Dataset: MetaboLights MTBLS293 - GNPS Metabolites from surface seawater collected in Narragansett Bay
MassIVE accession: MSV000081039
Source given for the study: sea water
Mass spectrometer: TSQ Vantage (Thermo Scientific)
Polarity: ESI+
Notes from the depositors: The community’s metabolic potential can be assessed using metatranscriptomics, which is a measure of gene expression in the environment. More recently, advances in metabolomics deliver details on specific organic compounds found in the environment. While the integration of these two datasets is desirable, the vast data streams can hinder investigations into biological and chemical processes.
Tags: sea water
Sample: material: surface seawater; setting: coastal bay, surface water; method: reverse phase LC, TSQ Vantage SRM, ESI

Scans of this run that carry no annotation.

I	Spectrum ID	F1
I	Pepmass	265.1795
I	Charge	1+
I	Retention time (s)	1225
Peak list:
149.0287,0.11
159.0314,0.15
161.0013,0.15
177.0444,0.68
201.1631,0.06
211.0653,0.05
215.2612,0.04
219.0645,0.06
229.0955,0.26
247.1509,1.00

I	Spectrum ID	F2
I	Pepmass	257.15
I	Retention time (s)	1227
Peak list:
143.0746,0.06
157.0702,0.07
195.1089,0.13
197.0813,0.26
211.0170,0.25
214.9992,0.08
221.1141,0.35
229.0587,0.16
239.1229,1.00
240.0063,0.07

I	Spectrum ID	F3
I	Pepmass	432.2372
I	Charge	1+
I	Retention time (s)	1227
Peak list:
299.9783,0.11
367.2015,0.23
371.2523,0.06
374.8195,0.05
380.1799,0.04
393.0534,0.06
395.9431,0.06
415.2737,0.06
416.1940,0.08
417.0773,1.00

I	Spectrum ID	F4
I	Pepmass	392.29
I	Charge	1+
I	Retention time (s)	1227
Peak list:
148.9543,1.00
149.9590,0.75
166.9269,0.38
168.0146,0.16
259.9556,0.11
261.1694,0.09
278.8463,0.30
280.0327,0.48
351.1115,0.09
374.1210,0.12

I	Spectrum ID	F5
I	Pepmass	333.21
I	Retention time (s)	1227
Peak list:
148.9740,0.09
254.9982,0.13
261.2506,0.07
269.3322,0.11
273.2170,0.10
287.1566,0.09
297.2856,0.23
300.0648,0.07
301.2237,0.29
315.2332,1.00

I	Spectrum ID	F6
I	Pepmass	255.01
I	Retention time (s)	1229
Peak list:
130.0870,0.33
135.1149,0.19
181.1618,0.12
185.0101,0.13
198.9051,0.22
211.1406,0.16
213.0675,0.33
218.9647,0.11
227.2542,0.17
237.1493,1.00

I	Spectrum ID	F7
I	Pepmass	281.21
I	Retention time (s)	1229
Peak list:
135.0589,0.09
138.9337,0.12
161.0120,0.08
203.2344,0.10
221.1376,0.13
231.1855,0.27
237.1124,0.09
239.1719,0.08
249.1460,1.00
263.1409,0.80

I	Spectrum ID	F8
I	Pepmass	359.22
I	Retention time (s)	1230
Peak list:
223.2126,0.11
227.1079,0.12
233.2110,0.15
245.0549,0.14
251.1954,0.13
287.1925,0.13
305.0847,0.16
313.1375,0.26
323.1127,0.45
341.1768,1.00

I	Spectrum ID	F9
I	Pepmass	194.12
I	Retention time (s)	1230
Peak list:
135.0293,0.11
151.0080,0.02
152.8539,0.24
166.0578,1.00
177.1011,0.02
179.0208,0.18

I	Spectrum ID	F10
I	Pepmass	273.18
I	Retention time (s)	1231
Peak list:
132.9510,0.46
166.9445,0.22
213.0946,0.09
215.0619,0.11
227.1664,0.09
227.8978,0.30
231.1941,0.08
237.2543,0.17
241.1876,0.11
255.1027,1.00

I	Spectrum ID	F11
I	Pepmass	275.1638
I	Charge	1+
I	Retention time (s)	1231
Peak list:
169.9219,0.17
212.0295,0.18
222.1547,0.20
230.1523,0.14
234.9568,0.57
240.0783,0.31
248.2282,0.13
258.1720,1.00
258.9631,0.11
264.0694,0.16

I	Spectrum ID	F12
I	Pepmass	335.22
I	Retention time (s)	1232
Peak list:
149.0763,0.05
197.1720,0.07
207.0791,0.11
225.2752,0.05
261.0270,0.07
265.2075,0.13
279.1182,0.05
281.0877,0.07
299.0979,0.31
317.1559,1.00

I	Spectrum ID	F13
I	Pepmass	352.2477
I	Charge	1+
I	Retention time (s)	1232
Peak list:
149.1188,0.19
241.2471,0.22
259.2778,0.32
263.0872,0.28
281.3395,0.23
299.1812,0.64
311.0236,0.18
317.1683,0.85
334.0866,1.00
334.9296,0.50

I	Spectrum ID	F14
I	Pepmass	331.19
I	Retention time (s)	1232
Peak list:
185.1118,0.10
199.1262,0.17
211.1189,0.08
271.2809,0.08
277.1959,0.11
281.3187,0.20
285.2470,0.11
295.1855,0.60
299.0469,0.32
313.2141,1.00

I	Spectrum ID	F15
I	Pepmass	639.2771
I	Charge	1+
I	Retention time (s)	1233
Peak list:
246.2811,0.22
305.2859,0.35
351.3473,0.30
399.0964,0.18
440.9284,0.28
547.5320,0.17
565.2261,0.21
583.5020,0.26
621.2375,1.00
627.7823,0.18

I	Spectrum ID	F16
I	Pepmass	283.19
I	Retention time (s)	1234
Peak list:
107.0388,0.17
113.0192,0.26
134.9275,0.22
153.0135,0.19
209.1022,0.14
219.1270,0.19
237.1696,0.38
247.1845,0.30
251.1440,0.19
265.1259,1.00

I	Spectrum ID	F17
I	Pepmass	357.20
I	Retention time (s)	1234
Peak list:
219.1535,0.23
245.0325,0.09
259.1136,1.00
273.0860,0.05
275.2586,0.13
288.9871,0.06
299.0697,0.09
316.3861,0.08
329.0089,0.07
339.1265,0.62

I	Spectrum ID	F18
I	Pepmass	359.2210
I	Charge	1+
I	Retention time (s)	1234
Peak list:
226.1574,0.12
231.2090,0.11
232.1480,0.12
250.3019,0.15
306.3728,0.24
319.0117,0.41
324.3724,0.33
341.0274,0.18
342.1596,1.00
343.1479,0.14

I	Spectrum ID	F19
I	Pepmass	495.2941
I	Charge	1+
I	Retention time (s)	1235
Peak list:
158.9615,0.10
169.0945,0.09
198.9298,0.11
241.1960,0.14
259.2322,0.10
277.3469,0.08
333.2207,0.17
349.2267,0.10
456.9736,0.09
477.1269,1.00

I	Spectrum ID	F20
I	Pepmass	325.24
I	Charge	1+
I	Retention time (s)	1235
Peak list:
141.0272,0.05
155.0332,1.00
197.0653,0.09
205.2607,0.06
223.1724,0.25
233.0455,0.09
251.0840,0.51
268.1352,0.16
269.0588,0.83
307.2358,0.35

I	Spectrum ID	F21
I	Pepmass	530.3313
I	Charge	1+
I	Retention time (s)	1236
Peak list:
350.6543,0.12
351.3885,0.62
435.8899,0.09
442.6692,0.08
443.2652,0.09
447.0173,0.10
494.1121,0.39
495.2566,1.00
512.4280,0.37
515.5195,0.10

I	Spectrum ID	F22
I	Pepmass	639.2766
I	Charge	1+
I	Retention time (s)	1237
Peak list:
187.2360,0.13
304.2732,0.12
327.2365,0.10
494.0702,0.11
509.4109,0.16
566.2571,0.20
586.9039,0.26
594.7364,0.30
610.1347,0.12
622.3398,1.00

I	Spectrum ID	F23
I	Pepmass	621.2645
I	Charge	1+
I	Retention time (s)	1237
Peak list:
249.0203,0.77
280.9756,0.53
305.2433,1.00
316.9202,0.78
321.2250,0.50
373.1726,0.47
493.3051,0.54
511.1944,0.68
585.2281,0.56
603.1417,0.75

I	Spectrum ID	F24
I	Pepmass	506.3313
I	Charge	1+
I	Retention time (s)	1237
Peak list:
205.1948,0.09
217.1540,0.07
297.3058,0.08
327.0033,0.36
424.9395,0.12
470.1978,0.08
471.3220,1.00
473.7351,0.08
488.1543,0.38
489.0710,0.43

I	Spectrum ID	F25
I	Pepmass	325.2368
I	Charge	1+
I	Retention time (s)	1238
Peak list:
154.9802,1.00
156.0213,0.92
198.1472,0.11
223.0928,0.08
224.1714,0.25
234.1153,0.08
251.1178,0.09
252.1472,0.50
270.1563,0.16
308.1657,0.14

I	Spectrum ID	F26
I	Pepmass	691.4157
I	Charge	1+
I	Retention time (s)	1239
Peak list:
333.2090,0.24
357.3216,1.00
432.8853,0.13
500.0847,0.17
529.2408,0.15
594.8923,0.36
601.4377,0.12
619.3256,0.12
654.6520,0.11
682.4058,0.19

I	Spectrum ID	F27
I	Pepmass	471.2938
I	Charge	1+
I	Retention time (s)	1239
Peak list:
217.1411,0.17
265.1559,0.13
309.2367,1.00
319.3416,0.17
325.2499,0.19
343.3670,0.28
361.2706,0.14
417.3219,0.37
435.3225,0.49
453.2041,0.64

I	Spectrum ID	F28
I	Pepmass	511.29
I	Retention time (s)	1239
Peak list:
203.1045,0.35
349.2487,0.37
353.7408,0.14
365.3216,0.14
370.0582,0.25
419.0630,0.12
429.2887,0.55
479.0164,0.19
493.2240,1.00
502.7488,0.27

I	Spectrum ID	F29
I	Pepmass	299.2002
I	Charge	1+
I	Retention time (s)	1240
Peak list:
171.0824,0.11
185.0904,0.14
197.0464,0.12
199.1430,0.14
225.0828,0.09
229.0933,0.23
239.1121,0.24
253.1790,0.22
263.0961,0.47
281.1728,1.00

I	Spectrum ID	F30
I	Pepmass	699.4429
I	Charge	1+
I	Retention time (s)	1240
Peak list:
291.3202,0.40
365.0875,1.00
402.1121,0.30
409.1442,0.30
417.0293,0.33
435.3960,0.61
555.3995,0.60
569.4744,0.34
649.2794,0.67
660.9901,0.46

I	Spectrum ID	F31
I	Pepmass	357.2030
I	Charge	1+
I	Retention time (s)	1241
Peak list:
245.0737,0.81
259.0756,1.00
275.0226,1.00
299.1807,0.35
307.0651,0.51
316.3042,0.45
316.8925,0.61
325.1503,0.59
339.1043,0.42
340.2650,0.56

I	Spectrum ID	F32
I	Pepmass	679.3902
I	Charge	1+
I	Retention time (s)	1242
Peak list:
287.0732,0.34
385.0916,0.33
423.3406,0.24
499.0878,0.34
525.4005,0.26
605.0557,0.25
620.9498,0.24
642.8956,0.66
660.9519,1.00
667.6755,0.31

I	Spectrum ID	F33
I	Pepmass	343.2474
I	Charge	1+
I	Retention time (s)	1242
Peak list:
158.9351,0.03
215.0555,0.07
227.1825,0.03
233.2557,0.03
251.1048,0.03
255.2157,0.03
269.2472,0.04
289.1872,0.05
307.1762,0.15
325.1262,1.00

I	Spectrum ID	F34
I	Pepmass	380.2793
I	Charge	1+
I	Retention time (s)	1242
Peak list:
279.1711,0.29
281.1575,1.00
299.1867,0.80
307.1933,0.35
322.1386,0.49
334.2899,0.34
338.2938,0.29
343.9994,0.46
362.2176,0.68
365.1718,0.27

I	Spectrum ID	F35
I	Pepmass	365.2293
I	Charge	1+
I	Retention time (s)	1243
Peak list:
284.3201,0.12
291.1073,1.00
292.0841,0.27
313.1206,0.18
316.2396,0.15
320.9358,0.09
325.1529,0.08
347.3312,0.40
348.1580,0.52
349.0742,0.21

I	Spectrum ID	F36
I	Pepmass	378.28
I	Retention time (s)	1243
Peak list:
215.0686,0.57
229.1192,1.00
255.1521,0.35
288.9707,0.27
314.9277,0.31
327.1117,0.17
333.1811,0.35
360.0648,0.28
360.7831,0.20
361.3700,0.21

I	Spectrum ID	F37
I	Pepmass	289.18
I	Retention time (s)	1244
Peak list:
145.0310,0.20
187.1086,0.24
197.2430,0.18
213.0791,0.20
230.9647,0.25
233.1768,0.21
243.1535,0.22
247.2437,0.23
253.2158,0.40
271.1420,1.00

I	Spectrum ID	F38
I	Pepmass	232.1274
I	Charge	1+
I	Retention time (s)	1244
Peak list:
107.0290,1.00
158.0654,0.16
162.1852,0.23
170.2116,0.23
172.1312,0.45
174.1830,0.55
176.0553,0.18
214.1254,0.77
215.1197,0.55
217.1157,0.32

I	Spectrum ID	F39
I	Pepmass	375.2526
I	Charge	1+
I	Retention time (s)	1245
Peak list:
185.0839,0.07
195.1930,0.05
199.1273,0.08
223.0844,0.09
241.1060,0.19
255.0898,0.14
265.1709,0.46
283.1455,1.00
301.2789,0.09
357.1431,0.28

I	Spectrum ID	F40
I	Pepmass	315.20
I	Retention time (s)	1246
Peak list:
109.0443,0.07
184.9729,0.13
201.0856,0.10
241.0280,0.14
251.1203,0.10
255.1960,0.25
261.2812,0.11
274.0426,0.07
279.1224,0.11
297.1197,1.00

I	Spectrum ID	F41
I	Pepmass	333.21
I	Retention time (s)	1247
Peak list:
149.0661,0.51
201.1915,0.12
205.1568,0.12
211.2074,0.14
273.1081,0.29
279.1336,0.13
297.2143,0.23
301.1703,0.19
315.1802,1.00
316.0675,0.13

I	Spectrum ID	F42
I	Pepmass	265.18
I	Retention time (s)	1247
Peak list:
123.0543,0.12
134.9749,0.10
149.0690,0.18
163.1984,0.09
181.0503,0.12
191.0993,0.07
201.2276,0.07
229.2300,0.18
237.0885,0.07
247.0997,1.00

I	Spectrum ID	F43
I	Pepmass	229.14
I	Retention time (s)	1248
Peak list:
66.9226,0.04
90.9925,0.04
95.0229,0.08
108.9678,0.49
111.0293,0.04
119.0037,0.12
137.1158,0.13
154.9678,1.00
208.0892,0.05
211.0889,0.10

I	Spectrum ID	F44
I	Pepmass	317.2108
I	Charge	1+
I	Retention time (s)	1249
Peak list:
203.1429,0.06
211.0394,0.05
215.1204,0.05
229.0665,0.06
239.2544,0.07
253.2289,0.09
263.1937,0.12
271.1028,0.06
281.1161,0.26
299.1357,1.00

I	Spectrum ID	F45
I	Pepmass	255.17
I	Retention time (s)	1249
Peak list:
87.9012,0.26
96.9825,0.09
185.0807,0.09
195.0369,0.14
197.0504,0.44
199.0651,0.33
211.0383,1.00
212.1975,0.18
213.0953,0.29
237.1149,0.64

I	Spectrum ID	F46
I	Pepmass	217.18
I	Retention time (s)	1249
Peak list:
111.1419,0.26
156.9956,0.08
161.0343,0.09
170.9851,0.20
175.0400,0.27
175.8894,0.08
181.1421,0.11
185.0066,0.23
189.1148,0.12
199.1528,1.00

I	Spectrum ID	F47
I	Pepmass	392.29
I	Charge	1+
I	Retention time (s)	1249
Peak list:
148.8555,1.00
149.9964,0.56
167.0209,0.21
168.0106,0.14
279.0128,0.28
280.0293,0.33
342.9882,0.05
351.0142,0.06
357.1480,0.07
374.4417,0.18

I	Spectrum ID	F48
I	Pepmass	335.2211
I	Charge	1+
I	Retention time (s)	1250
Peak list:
216.1167,0.05
220.1169,0.05
252.1854,0.05
264.1513,0.14
282.1942,0.18
291.1066,0.08
295.1279,0.07
300.1283,0.78
318.0955,1.00
319.0804,0.06

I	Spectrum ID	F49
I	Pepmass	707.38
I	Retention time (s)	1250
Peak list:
261.0861,0.06
275.0676,0.15
291.0289,0.12
355.3136,0.19
373.1507,1.00
510.8725,0.05
569.2677,0.05
609.1591,0.42
625.4444,0.04
689.1066,0.19

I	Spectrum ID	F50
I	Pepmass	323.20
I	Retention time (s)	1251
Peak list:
185.0577,0.03
193.0849,0.02
219.0099,0.02
221.2722,0.03
251.1605,0.23
263.0939,0.04
268.0743,0.03
286.9888,0.37
305.0937,1.00
306.2405,0.08

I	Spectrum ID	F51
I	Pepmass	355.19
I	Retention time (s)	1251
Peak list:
243.2382,0.26
282.9068,0.18
297.1901,0.15
299.2291,0.13
312.1089,0.21
313.0531,0.18
314.3675,0.15
336.2569,0.16
337.1052,1.00
341.2583,0.14

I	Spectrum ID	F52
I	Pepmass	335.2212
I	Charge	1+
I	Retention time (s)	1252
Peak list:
159.0607,0.03
196.9962,0.03
229.1760,0.04
259.1978,0.06
263.1086,0.10
277.1535,0.06
281.1505,0.15
287.3611,0.04
299.1416,0.70
317.1716,1.00

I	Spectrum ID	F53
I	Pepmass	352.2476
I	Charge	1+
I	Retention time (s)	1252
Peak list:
183.1956,0.18
187.0974,0.19
205.1950,0.31
222.9392,0.19
237.1075,0.15
263.0957,0.13
299.0786,1.00
317.2043,0.92
334.2421,0.28
334.8918,0.41

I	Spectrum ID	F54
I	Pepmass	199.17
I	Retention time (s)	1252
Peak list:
69.0219,0.08
81.0049,0.03
96.9765,0.03
110.9811,1.00
128.9761,0.03
143.1071,0.06
157.0908,0.06
157.8430,0.13
171.0781,0.04
180.9171,0.11

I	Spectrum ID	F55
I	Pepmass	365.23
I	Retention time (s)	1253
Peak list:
201.1673,0.11
273.0647,0.13
291.2294,0.62
296.2907,0.10
297.0093,0.14
309.3676,0.12
333.0621,0.15
346.2523,0.11
347.1830,1.00
365.2265,0.84

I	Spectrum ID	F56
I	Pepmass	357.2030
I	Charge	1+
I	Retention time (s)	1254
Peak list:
245.0799,0.25
249.1371,0.05
259.1433,1.00
271.1548,0.03
275.0873,0.39
276.7712,0.02
299.0563,0.04
314.8815,0.04
315.7630,0.08
339.1188,0.17

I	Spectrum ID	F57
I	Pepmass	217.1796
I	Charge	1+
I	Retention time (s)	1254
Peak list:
110.9830,0.07
111.9874,0.11
126.0000,0.06
158.0892,0.05
172.0191,0.04
176.1289,0.09
176.8149,0.11
196.9647,0.05
199.9918,1.00
201.1087,0.04

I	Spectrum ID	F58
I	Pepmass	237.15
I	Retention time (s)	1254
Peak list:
145.0628,0.20
177.1348,0.15
181.0857,0.08
183.0897,0.13
190.9874,0.09
195.1047,0.09
201.0151,0.29
204.9753,0.20
209.1443,0.07
219.0637,1.00

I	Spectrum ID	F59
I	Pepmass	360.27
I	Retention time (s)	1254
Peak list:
255.1478,1.00
282.8983,0.11
301.2529,0.10
314.1632,0.10
318.2524,0.08
319.0779,0.17
325.1406,0.23
328.2341,0.06
342.1165,0.28
343.1599,0.27

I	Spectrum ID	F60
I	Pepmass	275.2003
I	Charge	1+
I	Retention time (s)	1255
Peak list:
147.0426,0.13
151.0558,0.13
169.0102,0.13
173.0401,0.33
183.0225,0.17
211.1069,0.13
215.1140,0.24
229.0733,0.25
239.1934,0.89
257.1434,1.00
